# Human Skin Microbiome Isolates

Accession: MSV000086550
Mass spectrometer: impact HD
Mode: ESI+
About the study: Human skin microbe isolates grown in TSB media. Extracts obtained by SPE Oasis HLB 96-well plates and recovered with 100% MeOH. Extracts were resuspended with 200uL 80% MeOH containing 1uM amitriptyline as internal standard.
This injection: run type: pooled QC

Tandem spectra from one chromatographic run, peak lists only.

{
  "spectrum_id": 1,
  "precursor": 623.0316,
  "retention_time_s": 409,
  "peak_mz": [269.9240, 289.9312, 311.9352, 329.9470, 331.9439, 333.9380, 351.9516, 353.9494, 373.9565, 393.9636, 395.9594, 413.9704, 415.9674, 455.9815, 457.9805, 475.9900, 477.9851, 540.0042, 541.0068, 558.0155, 623.0313],
  "RelativeIntensity": [5, 8, 4, 5, 13, 5, 9, 4, 5, 21, 5, 15, 16, 19, 6, 21, 39, 100, 11, 36, 96]
}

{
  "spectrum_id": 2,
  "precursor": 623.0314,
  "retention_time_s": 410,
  "peak_mz": [125.9662, 287.9362, 289.9311, 331.9451, 351.9532, 393.9636, 413.9701, 415.9665, 455.9824, 457.9792, 475.9904, 477.9853, 478.9807, 540.0039, 541.0074, 558.0153, 623.0312],
  "RelativeIntensity": [5, 4, 6, 10, 9, 20, 14, 14, 18, 6, 20, 35, 5, 100, 10, 28, 98]
}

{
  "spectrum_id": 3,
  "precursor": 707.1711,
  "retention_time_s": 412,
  "peak_mz": [73.0134, 149.0204, 167.0348, 194.9852, 223.0473, 224.0473, 225.0320, 281.0389, 284.9969, 285.9976, 286.9958, 299.0509, 300.0514, 301.0476, 355.0614, 356.0620, 357.0596, 358.0591, 359.0170, 360.0193, 361.0179, 373.0911, 430.0800, 431.0817, 432.0847, 523.4706, 537.4852, 707.1710],
  "RelativeIntensity": [1, 1, 1, 2, 3, 1, 1, 1, 2, 1, 1, 3, 1, 1, 3, 4, 5, 1, 2, 1, 3, 2, 1, 2, 1, 1, 2, 100]
}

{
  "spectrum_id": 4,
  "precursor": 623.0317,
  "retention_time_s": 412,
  "peak_mz": [289.9316, 291.9265, 331.9434, 333.9398, 351.9508, 373.9555, 393.9622, 395.9614, 413.9705, 415.9654, 455.9826, 457.9794, 475.9901, 477.9858, 540.0040, 541.0048, 558.0146, 623.0313],
  "RelativeIntensity": [6, 4, 12, 5, 7, 5, 18, 5, 15, 12, 17, 6, 18, 35, 100, 9, 34, 91]
}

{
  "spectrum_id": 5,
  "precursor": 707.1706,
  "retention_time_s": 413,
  "peak_mz": [167.0343, 194.9848, 223.0474, 224.0484, 225.0277, 226.0268, 281.0396, 284.9977, 285.9971, 286.9955, 299.0510, 300.0508, 301.0480, 342.0069, 343.0053, 355.0613, 356.0606, 357.0611, 358.0583, 359.0196, 360.0210, 361.0162, 371.0932, 372.0923, 373.0902, 431.0822, 537.4879, 707.1708],
  "RelativeIntensity": [1, 1, 3, 1, 2, 1, 1, 2, 1, 2, 3, 2, 2, 1, 1, 4, 3, 6, 2, 2, 2, 2, 1, 1, 1, 2, 1, 100]
}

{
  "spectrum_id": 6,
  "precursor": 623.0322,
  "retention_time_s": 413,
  "peak_mz": [269.9240, 287.9362, 289.9300, 290.9163, 291.9276, 331.9442, 333.9385, 351.9522, 353.9470, 393.9644, 413.9706, 415.9662, 455.9830, 457.9776, 475.9903, 477.9850, 540.0038, 541.0046, 558.0157, 623.0312],
  "RelativeIntensity": [4, 4, 4, 4, 4, 11, 4, 8, 5, 21, 15, 13, 19, 7, 21, 38, 100, 9, 31, 93]
}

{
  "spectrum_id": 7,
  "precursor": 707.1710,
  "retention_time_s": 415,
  "peak_mz": [73.0141, 149.0222, 194.9835, 223.0475, 224.0488, 225.0289, 227.0238, 281.0397, 284.9971, 285.9970, 286.9964, 299.0503, 300.0518, 301.0471, 355.0616, 356.0616, 357.0597, 358.0610, 359.0203, 360.0213, 361.0182, 362.0194, 371.0947, 372.0932, 373.0891, 430.0844, 431.0815, 707.1702],
  "RelativeIntensity": [1, 1, 1, 3, 1, 2, 1, 1, 2, 1, 2, 3, 2, 2, 4, 4, 6, 2, 2, 2, 3, 1, 1, 1, 1, 1, 1, 100]
}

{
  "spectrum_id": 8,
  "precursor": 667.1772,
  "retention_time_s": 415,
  "peak_mz": [73.0141, 147.0414, 149.0218, 167.0343, 221.0677, 225.0258, 226.0275, 239.0795, 240.0793, 284.9973, 286.0008, 299.0504, 300.0496, 311.2844, 341.0082, 342.0107, 342.9975, 355.0610, 356.0604, 357.0596, 359.0196, 360.0204, 361.0172, 418.9902, 429.0828, 430.0832, 431.0836, 523.4683],
  "RelativeIntensity": [8, 7, 19, 26, 14, 33, 7, 30, 7, 26, 6, 21, 6, 7, 35, 11, 8, 30, 12, 6, 100, 37, 23, 8, 23, 9, 7, 6]
}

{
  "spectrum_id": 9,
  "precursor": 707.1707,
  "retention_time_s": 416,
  "peak_mz": [73.0133, 167.0355, 194.9838, 223.0477, 224.0480, 225.0396, 281.0357, 284.9972, 285.9986, 286.9968, 299.0498, 300.0495, 301.0478, 343.0058, 355.0621, 356.0619, 357.0600, 358.0601, 359.0184, 360.0208, 361.0173, 371.0933, 372.0946, 373.0892, 429.0822, 430.0830, 431.0818, 707.1697],
  "RelativeIntensity": [1, 1, 1, 3, 1, 2, 1, 2, 1, 2, 3, 2, 2, 1, 4, 3, 6, 2, 2, 2, 3, 1, 1, 1, 1, 1, 2, 100]
}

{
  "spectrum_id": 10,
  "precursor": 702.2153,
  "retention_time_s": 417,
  "peak_mz": [73.0136, 149.0223, 167.0349, 194.9837, 223.0474, 224.0492, 225.0281, 226.0272, 266.9868, 281.0389, 284.9967, 285.9977, 297.0718, 299.0503, 300.0503, 301.0473, 341.0080, 355.0610, 356.0620, 357.0595, 359.0196, 360.0208, 361.0182, 371.0937, 372.0927, 429.0827, 430.0840, 431.0819],
  "RelativeIntensity": [9, 11, 10, 16, 44, 7, 15, 5, 9, 15, 37, 8, 9, 50, 16, 8, 11, 100, 36, 23, 54, 20, 11, 22, 8, 17, 11, 7]
}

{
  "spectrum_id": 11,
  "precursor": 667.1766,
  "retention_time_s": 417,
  "peak_mz": [73.0141, 147.0420, 149.0234, 167.0340, 221.0653, 225.0277, 226.0278, 239.0780, 240.0824, 283.2526, 284.9969, 299.0506, 300.0508, 311.2836, 341.0089, 342.9925, 355.0610, 356.0609, 359.0202, 360.0207, 361.0205, 429.0842, 430.0857, 495.2603, 495.4389, 496.2691, 523.4694, 552.3298],
  "RelativeIntensity": [12, 12, 15, 19, 10, 26, 7, 28, 9, 9, 18, 27, 8, 13, 31, 7, 21, 13, 100, 32, 14, 19, 13, 15, 8, 17, 14, 9]
}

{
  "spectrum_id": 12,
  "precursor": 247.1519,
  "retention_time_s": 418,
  "peak_mz": [83.0300, 107.0326, 120.0549, 124.0613, 148.0639, 154.0505, 165.0927],
  "RelativeIntensity": [4, 9, 5, 100, 27, 7, 11]
}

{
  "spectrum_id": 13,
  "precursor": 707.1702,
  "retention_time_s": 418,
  "peak_mz": [168.0338, 194.9844, 195.9854, 196.9887, 281.0414, 284.9951, 285.9979, 299.0497, 299.2479, 300.0478, 301.0489, 313.1664, 355.0549, 356.0629, 357.0597, 361.0211, 429.0916, 495.2632, 509.4510, 510.4521, 523.4671, 531.4348, 537.4839, 551.3260, 607.3952, 704.4647, 705.4597, 707.1699],
  "RelativeIntensity": [2, 25, 2, 2, 2, 2, 2, 2, 4, 2, 3, 2, 3, 2, 4, 2, 2, 2, 5, 4, 2, 2, 13, 4, 4, 5, 2, 100]
}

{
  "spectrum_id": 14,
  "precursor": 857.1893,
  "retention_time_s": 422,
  "peak_mz": [225.0469, 299.0499, 300.0508, 355.0627, 356.0625, 599.5123, 739.4607, 855.2148, 857.1893],
  "RelativeIntensity": [3, 4, 3, 4, 3, 4, 5, 5, 100]
}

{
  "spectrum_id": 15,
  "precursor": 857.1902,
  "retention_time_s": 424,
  "peak_mz": [194.9845, 357.0569, 599.5024, 739.4595, 740.4462, 806.3760, 855.2202, 857.1882],
  "RelativeIntensity": [6, 5, 4, 6, 5, 4, 12, 100]
}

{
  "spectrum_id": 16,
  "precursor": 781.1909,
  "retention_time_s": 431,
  "peak_mz": [73.0137, 167.0359, 184.0542, 223.0455, 224.0493, 225.0413, 281.0377, 284.9983, 285.9967, 286.9961, 299.0506, 300.0509, 301.0487, 355.0608, 356.0624, 357.0597, 358.0575, 359.0182, 360.0222, 361.0158, 371.0927, 372.0932, 373.0883, 417.0298, 429.0839, 430.0846, 431.0806, 781.1896],
  "RelativeIntensity": [1, 2, 7, 4, 3, 2, 2, 3, 2, 1, 5, 4, 4, 10, 8, 9, 2, 3, 3, 3, 2, 2, 3, 1, 1, 1, 3, 100]
}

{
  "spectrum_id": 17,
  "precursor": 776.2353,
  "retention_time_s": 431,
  "peak_mz": [73.0138, 149.0217, 167.0330, 223.0473, 224.0490, 225.0259, 239.0805, 281.0389, 284.9974, 297.0724, 299.0501, 300.0509, 301.0479, 341.0100, 355.0609, 356.0619, 357.0609, 359.0194, 360.0195, 361.0195, 371.0943, 372.0942, 373.0838, 415.0285, 429.0812, 430.0828, 431.0800, 445.1146],
  "RelativeIntensity": [8, 8, 9, 33, 7, 15, 6, 15, 29, 11, 57, 14, 10, 17, 100, 41, 26, 48, 17, 13, 32, 15, 9, 6, 28, 8, 7, 11]
}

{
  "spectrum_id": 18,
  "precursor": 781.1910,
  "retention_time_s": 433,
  "peak_mz": [149.0226, 167.0353, 184.0528, 223.0478, 224.0483, 225.0322, 281.0374, 282.0411, 284.9980, 285.9996, 286.9958, 299.0505, 300.0512, 301.0491, 355.0614, 356.0620, 357.0598, 358.0597, 359.0210, 360.0206, 361.0182, 371.0925, 372.0958, 373.0917, 429.0831, 430.0845, 431.0822, 781.1909],
  "RelativeIntensity": [2, 1, 2, 6, 2, 2, 2, 1, 4, 2, 3, 8, 4, 4, 11, 8, 11, 3, 5, 4, 4, 2, 2, 3, 2, 1, 2, 100]
}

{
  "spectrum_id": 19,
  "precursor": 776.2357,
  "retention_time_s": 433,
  "peak_mz": [149.0219, 167.0347, 223.0475, 224.0475, 225.0276, 281.0382, 284.9975, 285.9994, 297.0708, 299.0505, 300.0513, 301.0495, 341.0070, 355.0616, 356.0621, 357.0594, 358.0616, 359.0200, 360.0195, 361.0186, 371.0934, 372.0964, 373.0829, 415.0310, 429.0831, 430.0848, 431.0798, 445.1164],
  "RelativeIntensity": [8, 8, 33, 7, 13, 12, 23, 6, 9, 49, 15, 6, 10, 100, 37, 21, 7, 41, 14, 8, 30, 11, 7, 5, 22, 10, 6, 7]
}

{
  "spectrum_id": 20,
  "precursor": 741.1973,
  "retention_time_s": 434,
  "peak_mz": [147.0425, 149.0218, 163.9870, 167.0343, 198.9562, 221.0680, 225.0266, 239.0795, 240.0798, 281.0389, 284.9958, 299.0499, 300.0521, 301.0488, 341.0091, 344.9668, 355.0602, 359.0210, 360.0217, 361.0195, 415.0298, 416.0294, 417.0266, 429.0803, 599.5048, 601.5203, 602.5212, 739.4501],
  "RelativeIntensity": [11, 26, 11, 36, 15, 11, 24, 26, 8, 27, 10, 100, 25, 19, 10, 16, 20, 56, 20, 13, 25, 12, 9, 10, 9, 41, 17, 15]
}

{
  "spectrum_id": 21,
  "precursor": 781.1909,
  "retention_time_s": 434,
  "peak_mz": [149.0212, 167.0345, 223.0470, 224.0477, 225.0279, 281.0391, 284.9981, 285.9985, 286.9953, 299.0510, 300.0517, 301.0479, 355.0612, 356.0621, 357.0595, 358.0591, 359.0187, 360.0214, 361.0175, 362.0184, 371.0926, 372.0944, 373.0896, 429.0807, 430.0840, 431.0817, 447.1145, 781.1906],
  "RelativeIntensity": [2, 2, 5, 2, 3, 2, 4, 2, 2, 6, 4, 4, 11, 9, 11, 3, 5, 3, 4, 1, 3, 2, 3, 2, 2, 3, 1, 100]
}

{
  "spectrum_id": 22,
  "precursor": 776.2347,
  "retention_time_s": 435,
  "peak_mz": [149.0219, 167.0342, 223.0475, 224.0476, 225.0269, 266.9854, 281.0388, 284.9977, 285.9977, 297.0704, 299.0504, 300.0519, 301.0481, 341.0089, 355.0613, 356.0624, 357.0592, 359.0201, 360.0203, 361.0188, 371.0930, 372.0936, 373.0850, 415.0316, 429.0826, 430.0830, 431.0807, 445.1134],
  "RelativeIntensity": [6, 7, 33, 7, 13, 6, 11, 26, 6, 10, 48, 14, 7, 11, 100, 38, 20, 41, 13, 8, 34, 11, 8, 5, 23, 11, 6, 8]
}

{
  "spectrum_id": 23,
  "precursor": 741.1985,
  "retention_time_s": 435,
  "peak_mz": [73.0140, 147.0428, 149.0219, 163.9864, 167.0342, 198.9558, 221.0676, 225.0262, 239.0798, 240.0802, 281.0385, 282.0394, 284.9975, 299.0505, 300.0507, 301.0491, 341.0098, 344.9668, 355.0599, 359.0208, 360.0214, 361.0196, 415.0315, 416.0309, 429.0842, 601.5173, 602.5218, 739.4550],
  "RelativeIntensity": [7, 10, 34, 11, 34, 7, 10, 20, 30, 7, 28, 10, 9, 100, 29, 16, 19, 21, 17, 55, 19, 10, 25, 14, 13, 25, 12, 10]
}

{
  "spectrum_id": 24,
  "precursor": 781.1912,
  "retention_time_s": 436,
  "peak_mz": [73.0138, 167.0350, 223.0471, 224.0477, 225.0288, 281.0387, 283.0367, 284.9983, 285.9969, 286.9958, 299.0508, 300.0511, 301.0488, 341.0110, 355.0616, 356.0624, 357.0593, 358.0608, 359.0198, 360.0203, 361.0186, 371.0926, 372.0940, 373.0900, 429.0817, 430.0831, 431.0808, 781.1904],
  "RelativeIntensity": [2, 2, 5, 3, 3, 2, 2, 5, 2, 2, 8, 5, 4, 2, 13, 9, 12, 3, 6, 4, 5, 4, 3, 4, 2, 2, 3, 100]
}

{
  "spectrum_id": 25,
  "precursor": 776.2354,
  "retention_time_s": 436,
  "peak_mz": [73.0139, 149.0222, 167.0340, 223.0471, 224.0482, 225.0272, 281.0391, 284.9975, 285.9984, 297.0701, 299.0502, 300.0514, 301.0484, 341.0091, 355.0613, 356.0616, 357.0594, 359.0201, 360.0218, 361.0191, 371.0928, 372.0942, 373.0862, 415.0285, 429.0830, 430.0833, 431.0810, 445.1149],
  "RelativeIntensity": [6, 8, 10, 32, 8, 13, 12, 24, 6, 9, 48, 13, 7, 10, 100, 39, 20, 38, 14, 9, 30, 12, 8, 5, 20, 10, 6, 8]
}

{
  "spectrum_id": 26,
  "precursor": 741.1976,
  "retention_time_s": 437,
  "peak_mz": [73.0136, 147.0426, 149.0216, 167.0344, 194.9845, 221.0673, 225.0269, 239.0791, 240.0803, 281.0384, 282.0394, 284.9989, 299.0504, 300.0504, 301.0485, 341.0089, 344.9662, 355.0613, 356.0634, 359.0202, 360.0215, 361.0205, 415.0295, 416.0307, 429.0811, 601.5174, 602.5193, 739.4560],
  "RelativeIntensity": [7, 10, 25, 29, 6, 10, 17, 31, 7, 24, 7, 11, 100, 27, 11, 11, 12, 18, 6, 55, 16, 6, 23, 8, 10, 32, 14, 8]
}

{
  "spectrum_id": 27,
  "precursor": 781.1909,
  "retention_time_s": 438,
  "peak_mz": [73.0137, 149.0222, 167.0345, 223.0471, 224.0486, 225.0274, 281.0388, 284.9979, 285.9985, 286.9955, 299.0519, 300.0515, 301.0488, 341.0098, 355.0617, 356.0624, 357.0598, 358.0592, 359.0201, 360.0213, 361.0178, 371.0925, 372.0939, 373.0887, 429.0814, 430.0831, 431.0820, 781.1909],
  "RelativeIntensity": [2, 2, 2, 7, 3, 4, 2, 6, 3, 3, 10, 5, 5, 2, 14, 12, 15, 4, 6, 4, 5, 4, 2, 4, 2, 2, 4, 100]
}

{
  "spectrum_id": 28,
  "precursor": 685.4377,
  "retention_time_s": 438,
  "peak_mz": [510.4547, 685.4365],
  "RelativeIntensity": [1, 100]
}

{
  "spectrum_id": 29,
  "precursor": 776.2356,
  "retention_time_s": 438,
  "peak_mz": [73.0136, 149.0219, 167.0339, 223.0475, 224.0465, 225.0263, 266.9870, 281.0394, 284.9980, 285.9972, 297.0701, 299.0511, 300.0518, 301.0490, 341.0074, 355.0616, 356.0632, 357.0604, 359.0200, 360.0205, 361.0161, 371.0925, 372.0941, 373.0808, 429.0834, 430.0891, 431.0824, 445.1149],
  "RelativeIntensity": [6, 9, 14, 31, 6, 13, 7, 10, 25, 7, 11, 51, 14, 8, 12, 100, 37, 22, 41, 13, 12, 29, 9, 6, 20, 8, 5, 5]
}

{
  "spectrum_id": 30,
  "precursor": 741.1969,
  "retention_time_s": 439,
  "peak_mz": [95.0561, 120.9389, 149.0219, 163.9862, 167.0327, 194.9842, 198.9551, 225.0245, 239.0808, 263.2236, 281.0390, 299.0501, 300.0484, 344.9672, 359.0222, 360.0192, 361.0170, 415.0304, 575.4977, 597.4843, 599.5045, 601.5175, 602.5199, 603.5286, 685.4352, 695.4590, 738.4993, 739.4540],
  "RelativeIntensity": [9, 7, 9, 15, 9, 11, 24, 7, 10, 9, 9, 29, 9, 6, 14, 7, 8, 7, 8, 12, 17, 100, 43, 7, 11, 7, 7, 32]
}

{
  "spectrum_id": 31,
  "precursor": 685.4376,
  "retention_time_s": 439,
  "peak_mz": [510.4607, 685.4368],
  "RelativeIntensity": [1, 100]
}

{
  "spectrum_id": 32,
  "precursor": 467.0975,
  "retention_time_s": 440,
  "peak_mz": [184.8676, 465.2430, 467.0986],
  "RelativeIntensity": [4, 3, 100]
}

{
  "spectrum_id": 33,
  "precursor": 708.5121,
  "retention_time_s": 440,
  "peak_mz": [109.0734, 194.9857, 195.9873, 355.0683, 437.1884, 439.1979, 495.2630, 496.2642, 497.2787, 523.4735, 535.4708, 537.4860, 538.4897, 539.4869, 551.3265, 552.3318, 553.3290, 607.3914, 608.3975, 609.3986, 663.4567, 664.4568, 705.4908],
  "RelativeIntensity": [4, 10, 7, 4, 5, 21, 94, 35, 7, 6, 10, 31, 11, 4, 100, 38, 4, 78, 39, 5, 84, 42, 6]
}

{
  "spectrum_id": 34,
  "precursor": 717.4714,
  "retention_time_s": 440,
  "peak_mz": [95.0561, 137.1094, 194.9841, 195.9882, 263.2214, 306.2697, 419.2093, 495.2606, 523.4692, 524.4734, 551.3295, 575.5026, 576.5058, 577.5088, 607.3885, 663.4516, 717.4664],
  "RelativeIntensity": [7, 4, 100, 6, 5, 4, 5, 9, 20, 8, 10, 77, 32, 7, 9, 5, 15]
}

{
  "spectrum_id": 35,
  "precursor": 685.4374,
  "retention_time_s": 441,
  "peak_mz": [510.4558, 685.4367],
  "RelativeIntensity": [1, 100]
}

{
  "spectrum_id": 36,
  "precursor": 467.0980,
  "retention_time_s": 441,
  "peak_mz": [184.8727, 467.0984],
  "RelativeIntensity": [5, 100]
}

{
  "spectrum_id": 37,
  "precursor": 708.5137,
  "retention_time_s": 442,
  "peak_mz": [194.9816, 299.2522, 439.1998, 440.2007, 441.2241, 495.2623, 496.2641, 523.4631, 524.4717, 535.4708, 537.4858, 538.4888, 551.3261, 552.3312, 553.3348, 607.3894, 608.3939, 609.3872, 663.4568, 664.4569, 665.4559],
  "RelativeIntensity": [6, 4, 17, 4, 5, 76, 17, 5, 4, 6, 27, 7, 100, 41, 5, 57, 44, 6, 49, 27, 4]
}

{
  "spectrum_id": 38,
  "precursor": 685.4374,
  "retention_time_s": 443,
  "peak_mz": [510.4585, 685.4367],
  "RelativeIntensity": [1, 100]
}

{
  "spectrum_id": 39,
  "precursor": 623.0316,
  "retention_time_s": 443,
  "peak_mz": [289.9325, 290.9154, 331.9449, 351.9510, 353.9454, 373.9562, 393.9637, 413.9690, 415.9665, 455.9827, 457.9806, 475.9898, 477.9855, 478.9897, 540.0034, 541.0058, 558.0146, 623.0317],
  "RelativeIntensity": [7, 5, 12, 8, 5, 4, 23, 16, 12, 20, 6, 22, 32, 5, 100, 11, 31, 93]
}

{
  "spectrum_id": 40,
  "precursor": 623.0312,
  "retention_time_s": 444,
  "peak_mz": [289.9318, 291.9273, 331.9445, 351.9509, 353.9461, 373.9582, 393.9640, 395.9603, 413.9712, 415.9662, 455.9827, 457.9761, 475.9904, 477.9865, 540.0034, 541.0057, 558.0151, 623.0315],
  "RelativeIntensity": [6, 5, 10, 8, 4, 5, 17, 5, 12, 14, 22, 6, 20, 37, 100, 8, 30, 99]
}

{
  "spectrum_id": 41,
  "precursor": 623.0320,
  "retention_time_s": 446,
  "peak_mz": [125.9660, 269.9235, 289.9304, 331.9437, 351.9511, 393.9645, 413.9707, 415.9667, 455.9823, 457.9785, 475.9892, 477.9846, 540.0029, 541.0061, 558.0137, 623.0323],
  "RelativeIntensity": [4, 4, 7, 11, 7, 20, 13, 10, 19, 5, 21, 36, 100, 9, 33, 91]
}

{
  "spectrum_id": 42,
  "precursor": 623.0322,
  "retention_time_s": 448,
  "peak_mz": [269.9248, 287.9360, 289.9309, 290.9145, 331.9446, 351.9517, 353.9460, 373.9564, 393.9647, 413.9709, 415.9669, 455.9827, 457.9776, 475.9894, 477.9854, 478.9845, 540.0043, 541.0071, 558.0137, 623.0314],
  "RelativeIntensity": [6, 5, 6, 5, 12, 12, 4, 5, 22, 14, 12, 18, 6, 22, 36, 4, 100, 13, 29, 91]
}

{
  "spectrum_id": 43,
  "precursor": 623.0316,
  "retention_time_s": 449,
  "peak_mz": [125.9655, 289.9323, 329.9465, 331.9430, 351.9521, 393.9631, 413.9714, 415.9660, 455.9819, 457.9813, 475.9890, 477.9866, 540.0030, 541.0071, 558.0153, 623.0315],
  "RelativeIntensity": [5, 6, 5, 10, 10, 22, 14, 13, 19, 7, 21, 36, 96, 9, 30, 100]
}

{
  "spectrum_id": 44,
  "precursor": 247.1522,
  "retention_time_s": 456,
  "peak_mz": [83.0293, 107.0324, 120.0531, 124.0612, 125.0659, 148.0638, 149.0672, 165.0907],
  "RelativeIntensity": [4, 6, 5, 100, 8, 30, 4, 11]
}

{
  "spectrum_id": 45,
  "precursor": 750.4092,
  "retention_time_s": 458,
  "peak_mz": [198.9555, 693.3582, 709.3823, 710.3834, 711.3813, 712.3824],
  "RelativeIntensity": [6, 4, 100, 56, 64, 16]
}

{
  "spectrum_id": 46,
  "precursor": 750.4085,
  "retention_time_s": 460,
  "peak_mz": [709.3829, 710.3859, 711.3818, 712.3846],
  "RelativeIntensity": [100, 44, 47, 22]
}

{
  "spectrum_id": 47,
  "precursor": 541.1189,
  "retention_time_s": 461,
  "peak_mz": [123.0911, 147.0413, 149.0220, 150.0226, 167.0314, 169.0305, 184.8670, 196.9775, 227.0284, 256.2506, 281.0384, 282.0394, 283.0355, 283.2524, 284.2769, 299.0513, 300.0502, 301.0486, 302.0472, 311.2843, 344.9669, 346.9651, 347.9643, 361.0132, 416.0351, 417.0294, 418.0274, 541.1183],
  "RelativeIntensity": [1, 2, 2, 2, 2, 2, 2, 1, 1, 7, 3, 3, 5, 3, 1, 7, 7, 12, 2, 5, 2, 3, 2, 3, 2, 4, 1, 100]
}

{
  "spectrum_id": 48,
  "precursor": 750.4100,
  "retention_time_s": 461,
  "peak_mz": [198.9547, 709.3820, 710.3848, 711.3817, 712.3821],
  "RelativeIntensity": [4, 100, 49, 49, 22]
}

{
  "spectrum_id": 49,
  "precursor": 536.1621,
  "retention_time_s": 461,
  "peak_mz": [73.0136, 147.0427, 149.0216, 150.0240, 167.0341, 168.0362, 169.0308, 221.0681, 223.0494, 225.0259, 239.0789, 281.0384, 282.0398, 283.0223, 284.2841, 299.0502, 300.0504, 301.0493, 326.9569, 344.9676, 345.9691, 346.9684, 359.0194, 415.0294, 416.0335, 417.0243],
  "RelativeIntensity": [4, 13, 26, 5, 35, 6, 5, 8, 14, 7, 7, 31, 12, 7, 4, 100, 35, 15, 5, 25, 9, 4, 12, 22, 8, 7]
}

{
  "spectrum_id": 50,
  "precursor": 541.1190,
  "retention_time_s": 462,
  "peak_mz": [147.0418, 149.0233, 150.0227, 167.0346, 169.0293, 221.0677, 239.0795, 240.0819, 256.2502, 281.0375, 283.0349, 283.2523, 284.0443, 284.2856, 285.0153, 299.0490, 300.0504, 301.0487, 302.0480, 311.2845, 328.9517, 344.9670, 345.9701, 346.9633, 347.9669, 361.0146, 417.0276, 541.1187],
  "RelativeIntensity": [1, 3, 2, 3, 1, 1, 2, 1, 2, 2, 3, 1, 1, 1, 1, 9, 7, 11, 3, 1, 2, 1, 1, 4, 1, 2, 3, 100]
}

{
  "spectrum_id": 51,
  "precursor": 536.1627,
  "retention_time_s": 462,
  "peak_mz": [147.0427, 148.0441, 149.0217, 150.0214, 167.0344, 221.0677, 223.0482, 225.0265, 239.0805, 281.0384, 282.0396, 299.0506, 300.0506, 301.0497, 326.9586, 344.9665, 345.9707, 359.0209, 360.0190, 415.0302, 416.0301, 417.0267],
  "RelativeIntensity": [11, 4, 24, 4, 36, 7, 6, 9, 10, 27, 8, 100, 27, 15, 6, 16, 7, 12, 5, 19, 7, 6]
}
